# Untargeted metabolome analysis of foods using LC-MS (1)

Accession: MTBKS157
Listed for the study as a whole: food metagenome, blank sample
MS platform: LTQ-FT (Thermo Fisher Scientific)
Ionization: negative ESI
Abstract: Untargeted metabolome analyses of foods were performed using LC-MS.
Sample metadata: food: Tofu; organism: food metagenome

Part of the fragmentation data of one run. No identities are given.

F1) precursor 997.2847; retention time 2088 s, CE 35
514.9785 = 0.117
549.3470 = 0.103
654.5601 = 0.140
777.9413 = 0.372
849.2985 = 0.070
852.4060 = 0.217
853.0864 = 0.091
868.2565 = 0.149
939.5444 = 0.290
952.7977 = 0.373
972.4789 = 0.145
974.9332 = 0.370
979.0155 = 1.000
979.6213 = 0.069

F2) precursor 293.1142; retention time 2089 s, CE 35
127.9424 = 1.000
163.9856 = 0.031
257.1065 = 0.075
275.0898 = 0.915

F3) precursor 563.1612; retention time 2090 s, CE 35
419.2608 = 0.568
420.2038 = 1.000
421.1492 = 0.862
461.1771 = 0.097
462.1642 = 0.432
463.1691 = 0.403
502.2500 = 0.068
503.2794 = 0.105

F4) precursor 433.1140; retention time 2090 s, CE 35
313.1599 = 1.000
314.1363 = 0.156
343.1499 = 0.293
344.1475 = 0.050
415.1875 = 0.088

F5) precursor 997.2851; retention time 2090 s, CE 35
541.4391 = 0.155
654.6278 = 0.241
685.0308 = 0.230
702.1437 = 0.502
703.0768 = 0.092
714.8928 = 0.143
863.5540 = 0.083
903.4231 = 0.075
905.4352 = 0.174
962.8107 = 0.213
974.2391 = 0.088
977.3568 = 0.083
978.4304 = 1.000
979.3456 = 0.155

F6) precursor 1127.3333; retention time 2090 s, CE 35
563.4604 = 0.142
713.9534 = 0.147
834.0397 = 0.300
901.6122 = 0.108
953.2583 = 0.147
1012.5038 = 0.204
1066.5806 = 0.188
1083.5493 = 0.149
1085.2307 = 0.277
1086.0507 = 0.128
1106.5137 = 0.641
1109.6720 = 1.000
1110.8313 = 0.131
1112.5349 = 0.126

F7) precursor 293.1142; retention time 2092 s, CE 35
127.9738 = 1.000
164.0179 = 0.038
257.0897 = 0.065
275.1344 = 0.867

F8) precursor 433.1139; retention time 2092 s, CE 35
313.1747 = 1.000
314.1785 = 0.100
343.1652 = 0.248
344.1512 = 0.037
415.1802 = 0.069

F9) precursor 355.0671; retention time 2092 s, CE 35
146.9904 = 0.064
191.0300 = 1.000
209.0827 = 0.389
327.0921 = 0.070
337.0259 = 0.123

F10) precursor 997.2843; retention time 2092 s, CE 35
642.1550 = 0.267
645.6467 = 0.180
653.9235 = 0.141
671.0901 = 0.190
679.2111 = 0.252
687.4265 = 0.188
728.3068 = 0.475
779.9331 = 0.159
869.6168 = 0.342
886.5857 = 0.221
918.2926 = 0.355
974.3383 = 0.183
975.8777 = 1.000
980.7584 = 0.214

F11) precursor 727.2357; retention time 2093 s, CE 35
313.2279 = 0.105
314.0544 = 0.044
433.1366 = 1.000
434.1845 = 0.304
709.4412 = 0.047
718.8669 = 0.033

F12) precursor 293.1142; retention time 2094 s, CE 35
127.9303 = 1.000
164.0320 = 0.036
257.1279 = 0.068
275.1191 = 0.859

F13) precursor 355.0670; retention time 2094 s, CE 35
172.9310 = 0.033
191.0495 = 1.000
209.0480 = 0.348
327.2168 = 0.076
337.0397 = 0.145

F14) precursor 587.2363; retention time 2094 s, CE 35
275.1186 = 0.124
293.1686 = 1.000
461.2573 = 0.125

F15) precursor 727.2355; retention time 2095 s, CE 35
313.2016 = 0.100
343.1099 = 0.036
433.1631 = 1.000
434.1550 = 0.215
692.2656 = 0.047
709.1931 = 0.047
710.3950 = 0.031

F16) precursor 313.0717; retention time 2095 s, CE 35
191.0423 = 0.120
241.1721 = 0.052
269.1110 = 0.085
285.0785 = 1.000
295.0778 = 0.037

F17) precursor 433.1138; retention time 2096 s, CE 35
313.1532 = 1.000
343.1642 = 0.306
415.1853 = 0.088

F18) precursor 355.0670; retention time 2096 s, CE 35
147.0437 = 0.033
191.0285 = 1.000
209.0488 = 0.354
327.1667 = 0.045
337.1271 = 0.112

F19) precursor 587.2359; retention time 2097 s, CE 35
257.1585 = 0.031
275.1354 = 0.134
293.1259 = 1.000
461.1604 = 0.040

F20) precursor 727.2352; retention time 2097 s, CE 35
313.0941 = 0.058
343.1597 = 0.035
433.1902 = 1.000
434.3134 = 0.127

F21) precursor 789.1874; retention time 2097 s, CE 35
300.1679 = 0.098
313.3788 = 0.081
318.2743 = 0.118
355.2571 = 1.000
433.3147 = 0.115
453.3525 = 0.139
455.3771 = 0.089
531.3223 = 0.091
547.1655 = 0.146
752.4938 = 0.127
758.1350 = 0.090
770.2878 = 0.140
771.2258 = 0.268
772.7232 = 0.117

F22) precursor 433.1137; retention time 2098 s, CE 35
313.1241 = 1.000
343.1354 = 0.316
415.1775 = 0.087

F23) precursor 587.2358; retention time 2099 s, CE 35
257.1078 = 0.037
275.1966 = 0.101
293.2251 = 1.000

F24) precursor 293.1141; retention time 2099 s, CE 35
127.9340 = 1.000
128.9720 = 0.129
131.0118 = 0.133
257.1295 = 0.037
275.0846 = 0.821
276.0843 = 0.398

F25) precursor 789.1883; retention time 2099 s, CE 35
283.8266 = 0.137
300.2605 = 0.241
322.1837 = 0.064
355.0833 = 1.000
433.1759 = 0.207
494.2989 = 0.070
623.7548 = 0.107
625.0994 = 0.062
645.3611 = 0.536
649.8535 = 0.065
698.8577 = 0.107
729.5345 = 0.076
761.3510 = 0.131
771.1992 = 0.486

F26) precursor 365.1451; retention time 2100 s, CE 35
120.0697 = 0.040
124.9227 = 0.631
142.8357 = 0.524
184.0451 = 0.035
220.9716 = 0.117
263.0477 = 1.000
275.1678 = 0.038
303.0764 = 0.392
321.0033 = 0.104
346.1241 = 0.033
347.1819 = 0.167

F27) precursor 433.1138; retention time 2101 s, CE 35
313.1053 = 1.000
343.1266 = 0.321
415.1371 = 0.094

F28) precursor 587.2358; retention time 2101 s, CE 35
275.2128 = 0.097
293.1475 = 1.000

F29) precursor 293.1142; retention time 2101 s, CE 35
127.9548 = 1.000
129.0056 = 0.187
131.0614 = 0.107
258.0937 = 0.037
275.1127 = 0.654
276.1880 = 0.446

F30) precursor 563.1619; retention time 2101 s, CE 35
419.1792 = 1.000
461.1634 = 0.415
501.1400 = 0.109

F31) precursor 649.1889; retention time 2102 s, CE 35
355.1703 = 1.000
466.2731 = 0.108
472.3749 = 0.085
487.3076 = 0.101
488.5738 = 0.105
489.3807 = 0.227
502.1870 = 0.218
533.2757 = 0.240
587.8359 = 0.098
603.4180 = 0.136
604.2393 = 0.260
612.7380 = 0.069
630.0820 = 0.190
631.2989 = 0.259

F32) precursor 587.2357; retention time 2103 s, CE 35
275.1340 = 0.102
293.1665 = 1.000

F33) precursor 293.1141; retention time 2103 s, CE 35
127.8860 = 1.000
128.9574 = 0.216
131.0198 = 0.078
257.1512 = 0.033
258.1936 = 0.037
275.1060 = 0.620
276.1127 = 0.508

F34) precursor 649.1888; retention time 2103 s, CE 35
191.1724 = 0.053
337.1067 = 0.071
345.1269 = 0.054
355.1433 = 1.000
466.2193 = 0.083
484.2434 = 0.073
489.1136 = 0.048
502.3315 = 0.101
533.2693 = 0.150
534.0618 = 0.066
604.0916 = 0.128
613.2278 = 0.146
630.1268 = 0.130
631.3482 = 0.259

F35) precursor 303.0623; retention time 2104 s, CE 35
114.9038 = 0.070
186.9926 = 0.100
188.0066 = 0.104
241.0571 = 0.302
259.0747 = 1.000
285.0647 = 0.071

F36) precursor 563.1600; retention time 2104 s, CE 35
419.1634 = 1.000
461.1404 = 0.328
501.2327 = 0.099

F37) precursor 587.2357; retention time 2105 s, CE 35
275.2135 = 0.098
293.1734 = 1.000

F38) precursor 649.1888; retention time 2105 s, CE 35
191.0000 = 0.079
208.9219 = 0.035
266.3291 = 0.031
337.0850 = 0.070
345.1829 = 0.063
355.0963 = 1.000
444.4436 = 0.032
487.1821 = 0.033
502.2148 = 0.107
533.0589 = 0.081
604.4615 = 0.104
612.1764 = 0.067
630.1505 = 0.036
631.0157 = 0.194

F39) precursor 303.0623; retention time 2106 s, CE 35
114.8782 = 0.076
144.0609 = 0.035
187.0629 = 0.122
187.9931 = 0.117
241.0744 = 0.371
259.0686 = 1.000
285.0721 = 0.060

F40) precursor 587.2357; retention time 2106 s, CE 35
275.1931 = 0.087
276.3369 = 0.106
277.2393 = 0.112
293.0938 = 0.818
294.1287 = 1.000
295.1309 = 0.918
443.3588 = 0.037
571.2976 = 0.041

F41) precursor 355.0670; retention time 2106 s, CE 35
146.9441 = 0.040
190.9900 = 1.000
192.0224 = 0.094
209.0034 = 0.311
209.9720 = 0.031
337.0090 = 0.098

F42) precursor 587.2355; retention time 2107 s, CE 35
258.1926 = 0.032
275.1522 = 0.094
276.1799 = 0.088
277.2960 = 0.123
293.1653 = 0.806
294.1475 = 1.000
295.1004 = 0.760

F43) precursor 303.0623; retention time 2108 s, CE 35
114.9890 = 0.074
186.9768 = 0.124
187.9916 = 0.105
241.0410 = 0.315
259.0851 = 1.000
284.9382 = 0.067

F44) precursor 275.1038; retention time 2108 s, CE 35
108.9973 = 0.101
126.9942 = 1.000
146.9059 = 0.122
231.0990 = 0.126
257.1577 = 0.105

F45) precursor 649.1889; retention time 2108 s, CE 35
282.1119 = 0.361
311.9715 = 0.155
347.1420 = 0.204
355.0366 = 0.459
356.2345 = 1.000
472.2181 = 0.258
485.0094 = 0.290
520.8742 = 0.269
521.4855 = 0.184
530.0035 = 0.156
570.8951 = 0.220
577.0967 = 0.316
606.5308 = 0.218
638.8851 = 0.351

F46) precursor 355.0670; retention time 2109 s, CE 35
147.0260 = 0.033
190.9718 = 1.000
192.0268 = 0.128
209.0140 = 0.334
210.0376 = 0.045
337.0224 = 0.094
338.1482 = 0.043

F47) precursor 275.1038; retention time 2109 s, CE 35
109.0078 = 0.125
127.0136 = 1.000
147.0509 = 0.124
231.0423 = 0.127
257.1569 = 0.171

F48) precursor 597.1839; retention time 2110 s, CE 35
265.2223 = 0.163
303.1626 = 1.000
336.8821 = 0.166
371.1925 = 0.156
433.1594 = 0.319
435.1674 = 0.253
451.4191 = 0.242
477.1988 = 0.220
494.8509 = 0.162
507.1824 = 0.202
523.1796 = 0.179
535.2245 = 0.211
553.3874 = 0.309
579.2586 = 0.667

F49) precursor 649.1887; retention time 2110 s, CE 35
312.0776 = 0.131
355.1790 = 1.000
356.2112 = 0.533
397.1713 = 0.222
408.0120 = 0.151
456.1798 = 0.228
457.7933 = 0.217
467.3176 = 0.265
484.3145 = 0.149
503.0709 = 0.202
521.2045 = 0.320
608.6412 = 0.184
614.3412 = 0.304
632.0427 = 0.280

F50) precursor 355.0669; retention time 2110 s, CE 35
146.9675 = 0.038
190.9621 = 1.000
192.0323 = 0.179
209.0170 = 0.334
210.0538 = 0.069
337.0892 = 0.070
338.0885 = 0.053

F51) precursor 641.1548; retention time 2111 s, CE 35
274.1054 = 0.034
347.0385 = 1.000
475.0339 = 0.036
623.1592 = 0.071

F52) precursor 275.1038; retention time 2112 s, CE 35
108.9563 = 0.117
126.9753 = 1.000
146.9986 = 0.113
231.0057 = 0.136
257.1510 = 0.094

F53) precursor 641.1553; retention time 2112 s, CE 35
274.1163 = 0.041
347.0633 = 1.000
623.2303 = 0.076

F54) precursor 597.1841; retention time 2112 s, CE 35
337.2399 = 0.164
357.2234 = 0.117
371.2668 = 0.184
389.0636 = 0.116
434.1862 = 0.105
435.1127 = 0.177
440.6613 = 0.094
443.3982 = 0.166
461.4686 = 0.120
521.2064 = 0.098
553.5479 = 0.125
573.3094 = 0.141
579.1605 = 1.000
588.5486 = 0.128

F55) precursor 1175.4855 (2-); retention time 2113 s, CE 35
749.0625 = 0.368
976.9326 = 0.914
981.9086 = 0.187
1051.1812 = 0.147
1141.5508 = 0.315
1144.0403 = 0.614
1156.5422 = 0.507
1888.8092 = 0.222
1922.9213 = 0.252
1929.7599 = 0.233
1934.1560 = 1.000
1977.9537 = 0.200
1984.7185 = 0.413
1995.3512 = 0.158

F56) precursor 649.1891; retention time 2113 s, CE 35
346.0742 = 0.139
347.7946 = 0.165
354.9459 = 0.586
356.1411 = 1.000
397.0602 = 0.170
433.2676 = 0.227
467.2452 = 0.173
503.1543 = 0.361
546.4026 = 0.136
561.5081 = 0.116
571.0201 = 0.165
588.2014 = 0.365
608.2560 = 0.148
632.0572 = 0.989

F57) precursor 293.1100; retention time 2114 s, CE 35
127.9666 = 1.000
164.0374 = 0.037
257.0877 = 0.065
275.1210 = 0.798

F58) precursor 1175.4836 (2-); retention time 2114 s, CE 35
826.2137 = 0.084
919.6431 = 0.187
1086.1931 = 0.038
1097.7839 = 0.075
1137.9666 = 0.230
1784.3821 = 0.076
1910.8168 = 1.000
1933.7717 = 0.038
1936.8063 = 0.049
1965.2421 = 0.525
1989.3065 = 0.072
1990.3357 = 0.082

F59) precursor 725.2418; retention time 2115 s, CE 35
257.1726 = 0.057
275.0201 = 0.187
293.1987 = 1.000
401.3505 = 0.035
430.3785 = 0.080
431.2552 = 0.135
432.4698 = 0.031
678.1144 = 0.045
679.3273 = 0.076
692.5887 = 0.040
703.1724 = 0.087
706.5096 = 0.046
707.5350 = 0.060
710.3901 = 0.063

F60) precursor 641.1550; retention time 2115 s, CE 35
274.1602 = 0.038
310.0631 = 0.030
347.0906 = 1.000
475.0016 = 0.050
622.0934 = 0.037
623.1456 = 0.080

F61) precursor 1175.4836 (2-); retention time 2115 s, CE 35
707.5427 = 0.127
994.3854 = 0.456
1106.0768 = 0.348
1112.0917 = 0.198
1154.6819 = 1.000
1761.0280 = 0.243
1859.8920 = 0.346
1875.4553 = 0.127
1915.3356 = 0.192
1919.0065 = 0.209
1949.2860 = 0.188
1952.7556 = 0.164
1954.8741 = 0.132
1998.5453 = 0.099

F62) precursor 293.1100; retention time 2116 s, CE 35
127.9323 = 1.000
164.0743 = 0.035
257.0903 = 0.079
275.1210 = 0.802

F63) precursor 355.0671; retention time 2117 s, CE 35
146.9718 = 0.049
172.9409 = 0.035
191.0447 = 1.000
209.0115 = 0.357
337.1589 = 0.106

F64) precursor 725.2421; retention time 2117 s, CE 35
275.2437 = 0.165
293.2202 = 1.000
431.1177 = 0.144
619.1224 = 0.031
679.3014 = 0.069
683.7124 = 0.038
707.1010 = 0.039

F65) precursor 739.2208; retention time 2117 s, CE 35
238.8458 = 0.169
269.2039 = 0.126
293.2538 = 0.404
367.3773 = 0.340
371.2286 = 0.163
389.0372 = 0.154
401.2311 = 0.772
420.1952 = 0.370
440.1771 = 0.209
444.8049 = 1.000
547.4003 = 0.239
609.1917 = 0.419
694.3326 = 0.269
720.3419 = 0.206

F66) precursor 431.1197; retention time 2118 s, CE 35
125.0029 = 0.340
178.9613 = 0.078
203.0542 = 0.207
225.1427 = 0.057
233.1238 = 0.085
242.9307 = 0.183
269.1259 = 0.111
287.0190 = 0.085
305.0320 = 0.075
329.0588 = 1.000
369.0967 = 0.407
371.0871 = 0.347
387.0368 = 0.098
413.2036 = 0.069

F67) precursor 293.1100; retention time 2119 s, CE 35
127.9271 = 1.000
164.0174 = 0.036
257.2160 = 0.069
275.1219 = 0.838

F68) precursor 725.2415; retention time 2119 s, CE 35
275.1922 = 0.132
293.1297 = 1.000
431.1105 = 0.078
679.2387 = 0.095
706.5995 = 0.040

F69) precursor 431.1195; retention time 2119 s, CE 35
124.9424 = 0.375
160.9445 = 0.096
178.9564 = 0.072
202.9577 = 0.430
225.1571 = 0.041
233.0361 = 0.070
243.1400 = 0.157
268.9918 = 0.064
286.7772 = 0.095
305.2192 = 0.054
328.9500 = 1.000
369.1720 = 0.390
371.1527 = 0.152
387.1580 = 0.057

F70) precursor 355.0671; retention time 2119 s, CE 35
147.0369 = 0.041
190.9548 = 1.000
209.1203 = 0.371
337.0085 = 0.124

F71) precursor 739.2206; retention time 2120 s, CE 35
286.2651 = 0.310
293.0057 = 0.172
320.1674 = 0.376
401.1334 = 1.000
444.5389 = 0.105
445.2697 = 0.732
641.0292 = 0.290
688.5479 = 0.299
692.9191 = 0.215
694.3679 = 0.309
695.1819 = 0.195
716.9059 = 0.218
717.8861 = 0.261
722.3449 = 0.144

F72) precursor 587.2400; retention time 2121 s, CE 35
257.1629 = 0.033
275.1850 = 0.110
293.1781 = 1.000

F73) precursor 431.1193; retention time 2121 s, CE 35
124.9820 = 0.497
142.9764 = 0.225
161.0504 = 0.071
178.9626 = 0.151
203.0359 = 0.436
233.1302 = 0.081
243.0145 = 0.155
269.1561 = 0.075
287.1264 = 0.099
305.1046 = 0.122
315.2694 = 0.064
329.0581 = 1.000
369.0220 = 0.712
371.1399 = 0.196

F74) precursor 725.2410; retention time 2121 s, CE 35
275.2162 = 0.165
276.2559 = 0.066
293.1729 = 1.000
294.3331 = 0.191
431.1577 = 0.311
513.6199 = 0.062
563.3587 = 0.069
566.6033 = 0.055
661.3453 = 0.175
679.3959 = 0.052
680.1121 = 0.096
688.3761 = 0.056
689.0650 = 0.045
703.4687 = 0.084

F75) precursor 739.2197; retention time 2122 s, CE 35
284.9940 = 0.192
347.1356 = 0.230
383.4690 = 0.193
401.0676 = 0.461
431.1370 = 0.301
443.1683 = 0.119
445.0378 = 0.642
692.8211 = 0.408
695.2364 = 0.637
696.6332 = 0.256
708.6915 = 0.474
717.1143 = 1.000
718.0627 = 0.540
721.4826 = 0.119

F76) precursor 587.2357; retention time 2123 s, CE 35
275.1761 = 0.116
293.1253 = 1.000

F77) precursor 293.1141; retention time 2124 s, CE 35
127.9373 = 1.000
128.9917 = 0.352
258.1855 = 0.071
275.1096 = 0.380
276.1377 = 0.836

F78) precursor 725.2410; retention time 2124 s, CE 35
230.9832 = 0.031
275.2393 = 0.147
293.1766 = 1.000
294.1949 = 0.117
431.3510 = 0.055
561.3948 = 0.081
563.3108 = 0.053
679.4662 = 0.083
707.6157 = 0.038

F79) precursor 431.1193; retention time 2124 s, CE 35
125.0037 = 0.197
142.9202 = 0.158
160.9966 = 0.054
179.0335 = 0.101
202.9818 = 0.382
204.1386 = 0.072
225.1429 = 0.050
242.9620 = 0.228
287.0549 = 0.077
305.0555 = 0.082
328.9636 = 1.000
330.1035 = 0.201
369.0574 = 0.497
370.2445 = 0.145

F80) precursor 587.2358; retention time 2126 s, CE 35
275.1966 = 0.095
293.1452 = 1.000
379.2621 = 0.044

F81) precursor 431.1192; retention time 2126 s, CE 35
124.9677 = 0.237
142.8365 = 0.149
161.0132 = 0.049
179.0818 = 0.104
191.0326 = 0.038
202.9333 = 0.345
204.0863 = 0.038
243.0396 = 0.162
287.0671 = 0.067
305.1413 = 0.075
329.0109 = 1.000
330.1497 = 0.094
369.1216 = 0.352
370.0300 = 0.060

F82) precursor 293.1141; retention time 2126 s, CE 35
127.9557 = 1.000
128.9547 = 0.207
257.1814 = 0.040
258.1086 = 0.049
275.1323 = 0.714
276.2051 = 0.458

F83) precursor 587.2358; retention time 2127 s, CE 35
275.2155 = 0.117
293.2629 = 1.000
294.1643 = 0.277
379.2908 = 0.145
541.1309 = 0.034
542.2365 = 0.034

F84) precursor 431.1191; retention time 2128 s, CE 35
125.0068 = 0.284
160.9962 = 0.037
179.0774 = 0.081
203.0685 = 0.287
242.9890 = 0.089
268.2256 = 0.039
269.1180 = 0.030
286.8640 = 0.059
305.0396 = 0.042
316.3413 = 0.030
328.9547 = 1.000
330.0557 = 0.153
368.9620 = 0.329
370.1739 = 0.086

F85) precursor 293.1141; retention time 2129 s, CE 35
127.9189 = 1.000
129.0120 = 0.258
257.1582 = 0.031
258.1016 = 0.041
275.1525 = 0.554
276.1934 = 0.536

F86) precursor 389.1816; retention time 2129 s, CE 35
147.1035 = 0.033
164.0639 = 0.033
179.0251 = 0.036
191.0504 = 0.155
209.0672 = 1.000
227.1969 = 0.045
371.2391 = 0.207

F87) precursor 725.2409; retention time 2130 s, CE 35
293.1122 = 0.868
294.2189 = 0.338
431.1804 = 0.146
479.5729 = 0.160
564.1168 = 0.118
665.3743 = 0.273
666.3433 = 0.156
679.4643 = 0.169
680.2901 = 0.117
687.1287 = 0.115
688.3333 = 1.000
689.2963 = 0.204
690.1990 = 0.129
707.9507 = 0.325

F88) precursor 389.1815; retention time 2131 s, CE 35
143.0829 = 0.037
146.9838 = 0.075
191.1010 = 0.105
209.1088 = 1.000
371.2239 = 0.190

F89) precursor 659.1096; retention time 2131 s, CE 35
190.9878 = 0.062
232.9311 = 0.417
371.0215 = 1.000
412.9250 = 0.404
424.9157 = 0.202
431.1188 = 0.750
443.1251 = 0.092
461.0386 = 0.290
478.9957 = 0.086
563.0549 = 0.202
599.0117 = 0.300
622.8035 = 0.412
640.6287 = 0.383
641.2682 = 0.378

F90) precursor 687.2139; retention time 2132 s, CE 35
363.1714 = 0.380
464.9810 = 0.105
491.2900 = 1.000
525.1024 = 0.206
639.2496 = 0.064

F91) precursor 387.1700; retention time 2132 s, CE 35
163.1154 = 1.000
207.1636 = 0.646
341.1633 = 0.057
369.2856 = 0.180
